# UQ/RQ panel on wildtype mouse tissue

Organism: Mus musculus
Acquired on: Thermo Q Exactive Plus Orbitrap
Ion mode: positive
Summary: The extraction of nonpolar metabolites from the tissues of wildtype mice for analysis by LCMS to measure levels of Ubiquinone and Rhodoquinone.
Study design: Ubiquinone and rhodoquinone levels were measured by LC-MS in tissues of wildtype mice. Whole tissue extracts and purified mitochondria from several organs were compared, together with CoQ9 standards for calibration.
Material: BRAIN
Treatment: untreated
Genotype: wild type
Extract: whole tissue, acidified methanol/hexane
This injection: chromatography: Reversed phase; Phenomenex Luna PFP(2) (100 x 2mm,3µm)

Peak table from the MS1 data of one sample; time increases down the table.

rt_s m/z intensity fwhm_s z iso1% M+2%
1 877.526 4.0e4 1 - - -
1 845.533 2.5e4 1 - - -
1 868.483 2.4e4 2 - - -
2 830.499 8.2e4 1 - - -
3 831.519 5.5e4 2 - - -
3 891.469 2.7e4 4 - - -
3 600.502 3.0e4 5 - - -
3 845.528 2.8e4 1 - - -
3 882.508 5.6e4 2 - - -
3 911.551 3.5e4 2 1 70 -
3 692.522 3.0e4 3 - - -
3 873.642 2.7e4 8 - - -
4 705.571 3.2e4 2 - - -
4 883.511 3.1e4 4 - - -
4 821.597 3.0e4 1 - - -
4 878.541 2.7e4 5 - - -
4 882.528 6.3e4 4 - - -
4 874.491 3.8e4 4 - - -
5 902.565 3.5e4 8 - - -
5 877.529 3.7e4 1 - - -
5 819.575 4.3e4 6 - - -
5 793.246 4.1e4 2 - - -
5 821.575 2.9e4 2 - - -
5 803.551 3.4e4 1 - - -
5 817.560 2.8e4 2 - - -
5 799.529 3.5e4 4 - - -
5 760.809 3.5e4 3 - - -
6 775.553 8.0e4 3 - - -
6 845.522 2.7e4 3 - - -
6 765.528 4.7e4 10 - - -
6 852.496 3.8e4 1 - - -
6 822.586 2.5e4 7 - - -
6 775.575 7.6e4 2 - - -
6 850.493 3.2e4 8 - - -
6 877.528 3.8e4 2 - - -
6 821.598 3.4e4 1 - - -
7 862.507 4.3e4 10 - - -
7 800.635 2.5e4 2 - - -
7 803.550 2.9e4 1 - - -
7 845.531 2.8e4 1 - - -
8 842.568 2.9e4 4 - - -
8 863.523 2.6e4 2 - - -
8 604.527 4.4e4 1 - - -
8 793.865 3.5e4 2 - - -
8 830.518 9.1e4 2 - - -
8 803.566 3.1e4 3 - - -
8 793.248 3.7e4 2 - - -
8 891.456 2.8e4 2 - - -
8 817.559 2.6e4 2 - - -
9 911.560 3.4e4 4 - - -
9 857.526 2.4e4 1 - - -
9 821.580 2.8e4 3 - - -
9 686.396 2.8e4 6 - - -
9 863.533 2.7e4 1 - - -
9 692.533 3.5e4 7 - - -
9 844.532 3.4e4 7 1 79 -
9 773.443 3.4e4 6 - - -
9 848.483 2.8e4 2 - - -
9 798.554 5.7e4 1 - - -
9 874.489 3.6e4 2 - - -
9 911.556 3.6e4 4 1 55 -
9 891.469 3.2e4 3 - - -
10 803.555 3.7e4 3 - - -
10 902.594 3.3e4 2 - - -
10 760.809 3.7e4 4 - - -
11 819.581 3.9e4 3 - - -
11 883.532 3.3e4 3 - - -
11 821.592 3.2e4 2 - - -
11 830.501 9.1e4 2 - - -
11 625.392 3.4e4 11 - - -
11 891.456 2.8e4 1 - - -
11 847.486 2.4e4 1 - - -
11 878.544 2.5e4 3 - - -
12 793.864 3.2e4 3 - - -
12 902.564 3.1e4 3 - - -
12 621.444 4.8e4 8 - - -
12 873.642 2.5e4 4 - - -
12 761.302 2.5e4 2 - - -
12 831.513 5.3e4 2 - - -
12 604.425 3.1e4 3 - - -
12 819.581 3.5e4 4 - - -
12 773.441 3.3e4 2 - - -
13 877.514 4.1e4 4 - - -
13 692.522 2.9e4 1 - - -
13 863.518 2.4e4 6 - - -
13 942.483 2.9e4 6 - - -
13 830.519 8.6e4 3 1 60 -
13 891.467 3.0e4 14 - - -
13 881.506 4.1e4 3 - - -
13 902.591 3.2e4 2 - - -
13 775.576 7.2e4 2 - - -
13 908.516 3.7e4 3 - - -
13 850.489 2.7e4 1 - - -
14 692.534 3.6e4 4 - - -
14 847.485 2.7e4 2 - - -
14 760.873 4.4e4 2 - - -
14 883.512 2.5e4 1 - - -
14 775.556 6.6e4 3 - - -
14 882.523 5.7e4 1 - - -
14 705.563 3.7e4 23 - - -
